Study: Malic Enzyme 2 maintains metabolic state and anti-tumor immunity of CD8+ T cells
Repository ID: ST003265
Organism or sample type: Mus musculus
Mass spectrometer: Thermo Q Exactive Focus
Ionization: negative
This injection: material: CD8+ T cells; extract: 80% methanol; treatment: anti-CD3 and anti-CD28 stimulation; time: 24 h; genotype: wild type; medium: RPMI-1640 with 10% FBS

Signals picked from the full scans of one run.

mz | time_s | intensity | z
814.518 | 288 | 2.9e5 | 1
90.726 | 288 | 1.6e5 | -
838.562 | 288 | 1.5e5 | 1
826.598 | 288 | 1.3e5 | 1
821.547 | 289 | 1.3e5 | -
842.591 | 293 | 4.2e5 | 1
818.549 | 294 | 8.6e5 | 1
820.566 | 294 | 4.6e5 | 1
844.608 | 294 | 2.2e5 | 1
788.503 | 294 | 1.7e5 | -
790.518 | 297 | 2.1e5 | 1
498.291 | 298 | 1.4e5 | -
792.534 | 299 | 1.6e6 | 1
816.577 | 299 | 5.9e5 | 1
794.549 | 299 | 1.2e6 | 1
818.593 | 299 | 5.3e5 | 1
742.541 | 299 | 2.3e5 | 1
744.557 | 299 | 1.6e5 | 1
106.041 | 302 | 1.9e6 | -
790.562 | 302 | 3.7e5 | 1
696.985 | 302 | 1.5e5 | -
764.502 | 303 | 1.7e5 | -
766.518 | 304 | 1.1e6 | 1
716.525 | 305 | 1.7e5 | 1
768.534 | 307 | 1.8e5 | 1
738.487 | 307 | 1.3e5 | -
740.502 | 309 | 2.8e5 | -
598.975 | 309 | 1.4e5 | -
111.020 | 310 | 1.5e5 | -
519.322 | 310 | 1.5e5 | -
741.505 | 311 | 1.3e5 | -
461.659 | 317 | 1.3e5 | -
838.342 | 320 | 1.7e5 | -
106.041 | 322 | 9.1e5 | -
83.025 | 322 | 7.6e5 | -
692.006 | 322 | 2.3e5 | -
839.749 | 322 | 1.7e5 | -
750.335 | 324 | 1.4e5 | -
875.264 | 325 | 1.3e5 | -
851.758 | 326 | 1.4e5 | -
888.515 | 326 | 1.3e5 | -
804.669 | 328 | 1.8e5 | -
746.341 | 328 | 1.3e5 | -
519.322 | 329 | 1.4e5 | -
661.330 | 329 | 1.3e5 | -
926.347 | 330 | 1.3e5 | -
852.257 | 330 | 1.5e5 | -
865.009 | 330 | 1.4e5 | -
406.991 | 330 | 1.3e5 | -
483.321 | 330 | 1.3e5 | -
785.504 | 331 | 1.3e5 | -
703.502 | 335 | 1.3e5 | -
880.257 | 337 | 1.6e5 | -
801.341 | 338 | 3.1e5 | -
802.672 | 339 | 2.7e5 | -
865.508 | 339 | 1.5e5 | -
875.763 | 339 | 1.3e5 | -
836.758 | 340 | 2.0e5 | -
870.681 | 340 | 1.8e5 | -
787.668 | 340 | 1.6e5 | -
693.671 | 340 | 1.3e5 | -
481.324 | 341 | 3.3e5 | -
544.493 | 341 | 1.9e5 | -
412.982 | 342 | 1.5e5 | -
106.041 | 343 | 4.9e5 | -
659.999 | 343 | 2.2e5 | -
891.255 | 343 | 1.5e5 | -
480.658 | 344 | 3.4e5 | -
979.350 | 344 | 1.8e5 | -
749.669 | 346 | 1.9e5 | -
217.043 | 347 | 1.2e6 | 1
622.000 | 347 | 2.3e5 | -
750.335 | 348 | 1.7e5 | -
978.684 | 348 | 1.4e5 | -
608.327 | 348 | 1.4e5 | -
904.762 | 348 | 1.3e5 | -
498.659 | 348 | 1.3e5 | -
594.500 | 349 | 1.4e5 | -
863.511 | 351 | 1.3e5 | -
695.653 | 351 | 1.4e5 | -
279.928 | 352 | 1.3e5 | -
866.007 | 353 | 1.3e5 | -
878.506 | 354 | 1.4e5 | -
769.334 | 355 | 1.6e5 | -
879.757 | 355 | 1.5e5 | -
783.506 | 355 | 1.3e5 | -
839.659 | 356 | 1.4e5 | -
838.337 | 358 | 1.3e5 | -
106.041 | 359 | 4.7e5 | -
426.989 | 359 | 4.2e5 | -
927.678 | 359 | 1.4e5 | -
481.990 | 360 | 3.1e5 | -
490.971 | 360 | 1.7e5 | -
837.675 | 361 | 1.3e5 | -
519.322 | 362 | 1.4e5 | -
927.013 | 362 | 1.7e5 | -
603.667 | 362 | 1.3e5 | -
385.963 | 364 | 1.3e5 | -
106.041 | 365 | 9.5e5 | -
838.749 | 365 | 2.7e5 | -
980.015 | 365 | 1.8e5 | -
625.995 | 365 | 1.8e5 | -
624.997 | 365 | 1.6e5 | 3
770.000 | 365 | 1.5e5 | -
837.673 | 366 | 1.4e5 | -
982.012 | 366 | 1.3e5 | -
800.675 | 367 | 2.3e5 | -
406.991 | 368 | 1.3e5 | -
864.510 | 369 | 1.7e5 | -
834.512 | 369 | 1.3e5 | -
893.009 | 371 | 2.5e5 | -
479.327 | 371 | 1.8e5 | -
865.508 | 371 | 1.6e5 | -
698.316 | 371 | 1.5e5 | -
863.012 | 372 | 1.6e5 | -
879.004 | 372 | 1.2e5 | -
106.041 | 373 | 6.3e5 | -
381.488 | 374 | 4.1e5 | -
501.309 | 374 | 1.6e5 | -
459.995 | 374 | 1.5e5 | -
599.493 | 374 | 1.4e5 | -
696.335 | 374 | 1.4e5 | -
555.323 | 374 | 1.4e5 | -
820.340 | 374 | 1.3e5 | -
784.339 | 375 | 5.4e5 | -
428.986 | 375 | 3.4e5 | -
589.993 | 375 | 2.0e5 | -
464.322 | 375 | 1.8e5 | -
624.663 | 375 | 1.7e5 | -
697.001 | 375 | 1.4e5 | -
909.344 | 375 | 1.4e5 | -
429.652 | 376 | 2.1e5 | -
492.968 | 376 | 2.0e5 | -
126.905 | 377 | 4.9e5 | -
567.998 | 377 | 1.3e5 | -
879.502 | 377 | 1.2e5 | 2
517.991 | 378 | 6.6e5 | -
250.977 | 378 | 5.8e5 | -
692.671 | 378 | 4.1e5 | -
493.967 | 378 | 1.8e5 | -
866.008 | 378 | 1.7e5 | -
695.654 | 378 | 1.5e5 | -
838.341 | 378 | 1.4e5 | -
893.252 | 378 | 1.3e5 | -
106.041 | 379 | 5.6e5 | -
516.992 | 382 | 4.1e5 | -
874.675 | 382 | 3.2e5 | -
550.664 | 382 | 2.7e5 | -
353.988 | 383 | 4.7e5 | -
339.201 | 383 | 2.7e5 | -
661.330 | 383 | 1.9e5 | -
804.669 | 383 | 1.4e5 | -
902.764 | 383 | 1.3e5 | -
87.009 | 384 | 1.6e6 | -
488.494 | 384 | 4.8e5 | -
834.014 | 384 | 2.4e5 | -
642.331 | 384 | 2.4e5 | -
518.311 | 384 | 1.4e5 | -
391.653 | 384 | 1.4e5 | -
106.041 | 386 | 1.9e6 | -
871.346 | 386 | 2.8e5 | -
781.011 | 386 | 2.2e5 | -
411.318 | 386 | 2.1e5 | -
877.509 | 386 | 1.5e5 | -
590.659 | 386 | 1.4e5 | -
572.991 | 386 | 1.3e5 | -
697.332 | 387 | 4.4e5 | -
878.260 | 387 | 3.7e5 | -
851.758 | 387 | 1.9e5 | -
499.990 | 387 | 1.5e5 | -
835.013 | 388 | 3.7e5 | -
889.014 | 388 | 2.5e5 | -
570.994 | 388 | 2.3e5 | -
704.501 | 388 | 1.6e5 | -
91.967 | 389 | 3.2e5 | -
409.321 | 389 | 2.7e5 | -
875.341 | 389 | 2.6e5 | -
729.006 | 389 | 1.3e5 | -
571.993 | 390 | 1.5e5 | -
784.659 | 390 | 1.4e5 | -
534.327 | 390 | 1.3e5 | -
876.007 | 391 | 2.6e5 | -
890.261 | 391 | 1.4e5 | -
879.259 | 392 | 2.4e5 | -
696.666 | 393 | 6.7e5 | -
892.010 | 393 | 3.8e5 | -
623.332 | 393 | 2.3e5 | -
903.264 | 393 | 1.6e5 | -
327.486 | 394 | 5.8e5 | -
479.992 | 394 | 2.9e5 | -
514.995 | 394 | 2.6e5 | -
748.338 | 394 | 2.4e5 | -
622.666 | 394 | 1.7e5 | -
879.502 | 394 | 1.5e5 | -
890.758 | 394 | 1.5e5 | -
894.007 | 395 | 1.3e5 | -
877.760 | 396 | 3.3e5 | -
876.762 | 396 | 2.5e5 | -
865.508 | 396 | 1.8e5 | -
804.669 | 396 | 1.5e5 | -
836.345 | 396 | 1.3e5 | -
542.495 | 397 | 2.2e5 | -
679.664 | 397 | 1.3e5 | -
501.654 | 398 | 2.5e5 | -
359.979 | 398 | 1.6e5 | -
695.669 | 398 | 1.4e5 | -
491.970 | 400 | 2.1e5 | -
731.004 | 400 | 1.6e5 | -
927.678 | 400 | 1.3e5 | -
838.674 | 401 | 6.6e5 | 3
783.673 | 401 | 5.8e5 | -
870.015 | 401 | 1.3e5 | -
328.485 | 402 | 1.1e6 | -
446.654 | 402 | 3.5e5 | -
747.006 | 402 | 2.2e5 | -
604.333 | 402 | 2.2e5 | -
697.651 | 402 | 1.7e5 | -
463.471 | 402 | 1.3e5 | -
519.322 | 402 | 1.3e5 | -
405.993 | 402 | 1.3e5 | -
834.680 | 403 | 2.5e5 | -
543.494 | 404 | 2.7e5 | -
802.007 | 404 | 3.4e5 | -
501.309 | 404 | 2.0e5 | -
545.491 | 404 | 1.7e5 | -
925.681 | 404 | 1.6e5 | -
643.662 | 404 | 1.6e5 | -
891.258 | 404 | 1.6e5 | 2
834.513 | 404 | 1.4e5 | -
878.504 | 404 | 1.3e5 | 2
677.001 | 405 | 3.8e5 | -
658.002 | 405 | 2.1e5 | -
382.487 | 406 | 5.4e5 | -
849.262 | 406 | 1.7e5 | -
599.493 | 406 | 1.4e5 | -
496.995 | 407 | 3.9e5 | -
657.336 | 407 | 1.7e5 | -
905.760 | 407 | 1.6e5 | -
819.674 | 407 | 1.6e5 | -
926.347 | 407 | 1.6e5 | -
515.994 | 408 | 7.1e5 | -
460.993 | 408 | 6.6e5 | -
553.326 | 408 | 3.8e5 | -
697.997 | 408 | 3.2e5 | -
786.005 | 408 | 1.8e5 | -
464.322 | 408 | 1.8e5 | -
902.764 | 408 | 1.3e5 | -
873.344 | 409 | 3.8e5 | -
749.004 | 409 | 2.3e5 | -
769.334 | 409 | 2.0e5 | -
696.319 | 409 | 1.9e5 | -
978.684 | 409 | 1.6e5 | -
443.326 | 409 | 1.4e5 | -
693.671 | 409 | 1.4e5 | -
837.754 | 410 | 2.3e5 | -
821.006 | 410 | 1.3e5 | -
168.067 | 411 | 3.6e5 | -
594.500 | 411 | 1.5e5 | -
733.999 | 411 | 1.4e5 | -
841.244 | 412 | 1.6e5 | -
893.750 | 412 | 1.3e5 | -
501.975 | 413 | 1.7e5 | -
552.661 | 414 | 5.4e5 | -
496.329 | 414 | 2.0e5 | -
436.489 | 414 | 4.6e5 | -
567.999 | 414 | 1.5e5 | -
836.259 | 414 | 1.4e5 | -
818.343 | 414 | 1.4e5 | -
197.974 | 415 | 1.9e6 | -
694.003 | 415 | 8.5e5 | -
428.321 | 415 | 3.8e5 | -
784.008 | 415 | 2.6e5 | -
463.656 | 415 | 2.4e5 | -
849.761 | 415 | 1.9e5 | -
852.258 | 415 | 1.6e5 | -
352.990 | 416 | 2.0e5 | -
865.009 | 416 | 1.9e5 | -
787.668 | 416 | 1.6e5 | -
302.982 | 417 | 2.7e5 | -
747.672 | 417 | 2.3e5 | -
407.990 | 418 | 5.9e5 | -
499.312 | 418 | 1.4e5 | -
463.989 | 419 | 6.4e5 | -
872.012 | 419 | 3.5e5 | -
838.252 | 419 | 2.7e5 | -
127.944 | 419 | 2.4e5 | -
904.263 | 419 | 2.0e5 | -
842.003 | 419 | 1.9e5 | -
838.341 | 419 | 1.3e5 | -
786.336 | 420 | 3.8e5 | -
890.512 | 420 | 3.6e5 | -
515.328 | 420 | 3.2e5 | -
568.997 | 420 | 2.6e5 | -
569.996 | 420 | 1.9e5 | -
694.988 | 420 | 1.6e5 | -
770.000 | 420 | 1.4e5 | -
875.265 | 420 | 1.3e5 | -
892.510 | 421 | 3.3e5 | -
276.480 | 421 | 1.9e5 | -
675.004 | 421 | 1.7e5 | -
458.996 | 421 | 1.5e5 | -
590.659 | 421 | 1.3e5 | -
838.008 | 422 | 1.3e6 | -
437.487 | 422 | 4.1e5 | -
605.664 | 422 | 3.4e5 | -
731.004 | 422 | 2.1e5 | -
852.758 | 422 | 1.5e5 | -
733.333 | 422 | 1.5e5 | -
838.329 | 422 | 1.3e5 | -
821.672 | 422 | 1.2e5 | -
106.041 | 423 | 4.7e5 | -
838.508 | 425 | 5.2e5 | -
891.511 | 425 | 3.9e5 | -
642.997 | 425 | 1.9e5 | -
732.002 | 425 | 3.8e5 | -
518.989 | 425 | 2.1e5 | -
447.320 | 425 | 1.8e5 | -
695.334 | 426 | 1.0e6 | -
553.992 | 426 | 2.9e5 | -
695.669 | 426 | 1.7e5 | -
888.515 | 427 | 1.6e5 | -
894.007 | 427 | 1.3e5 | -
597.496 | 428 | 2.2e5 | -
800.010 | 428 | 2.1e5 | -
879.758 | 428 | 1.8e5 | -
863.012 | 428 | 1.5e5 | -
498.326 | 429 | 7.2e5 | -
783.008 | 429 | 5.9e5 | -
596.497 | 429 | 2.5e5 | -
840.005 | 430 | 7.4e5 | -
875.764 | 430 | 2.1e5 | -
851.259 | 430 | 2.1e5 | -
840.324 | 430 | 1.7e5 | -
608.327 | 430 | 1.5e5 | -
874.009 | 431 | 3.7e5 | -
408.656 | 431 | 2.4e5 | -
836.757 | 431 | 1.9e5 | -
763.343 | 431 | 1.9e5 | -
839.659 | 431 | 1.8e5 | -
146.967 | 431 | 1.8e5 | -
863.511 | 431 | 1.6e5 | -
866.007 | 431 | 1.3e5 | -
444.657 | 432 | 3.3e5 | -
595.499 | 432 | 2.2e5 | -
493.486 | 432 | 1.8e5 | -
838.342 | 432 | 1.3e5 | -
144.970 | 433 | 1.4e6 | -
248.980 | 433 | 8.9e5 | -
498.992 | 433 | 7.8e5 | -
331.480 | 433 | 6.3e5 | -
125.947 | 433 | 6.3e5 | -
766.671 | 433 | 4.7e5 | -
785.671 | 433 | 4.7e5 | -
516.660 | 433 | 4.6e5 | -
213.018 | 433 | 3.4e5 | -
332.479 | 433 | 3.3e5 | -
487.495 | 433 | 3.0e5 | -
587.331 | 433 | 2.8e5 | -
787.002 | 433 | 2.7e5 | -
519.988 | 433 | 2.6e5 | -
607.661 | 433 | 2.3e5 | -
464.470 | 433 | 2.0e5 | -
598.494 | 433 | 2.0e5 | -
903.763 | 433 | 2.0e5 | -
332.960 | 433 | 1.9e5 | -
483.321 | 433 | 1.7e5 | -
639.668 | 433 | 1.7e5 | -
979.350 | 433 | 1.5e5 | -
785.325 | 433 | 1.5e5 | -
406.991 | 433 | 1.4e5 | -
890.261 | 433 | 1.3e5 | -
590.659 | 433 | 1.3e5 | -
89.970 | 434 | 1.7e6 | -
694.669 | 434 | 1.0e6 | -
303.980 | 434 | 8.9e5 | -
837.010 | 434 | 7.9e5 | -
464.987 | 434 | 7.7e5 | -
489.492 | 434 | 6.2e5 | -
461.992 | 434 | 5.7e5 | -
246.983 | 434 | 5.1e5 | -
250.055 | 434 | 4.4e5 | -
384.484 | 434 | 4.0e5 | -
587.996 | 434 | 3.1e5 | -
877.261 | 434 | 3.1e5 | -
410.653 | 434 | 2.8e5 | -
659.333 | 434 | 2.6e5 | -
893.508 | 434 | 2.3e5 | -
840.505 | 434 | 2.3e5 | 2
500.644 | 434 | 2.1e5 | -
585.999 | 434 | 1.7e5 | -
799.344 | 434 | 1.6e5 | -
820.340 | 434 | 1.6e5 | -
786.655 | 434 | 1.5e5 | -
502.320 | 434 | 1.3e5 | -
694.987 | 434 | 1.2e5 | -
410.986 | 435 | 3.9e5 | -
534.327 | 435 | 1.3e5 | -
733.999 | 435 | 1.3e5 | -
445.988 | 436 | 3.3e5 | -
905.261 | 436 | 2.4e5 | -
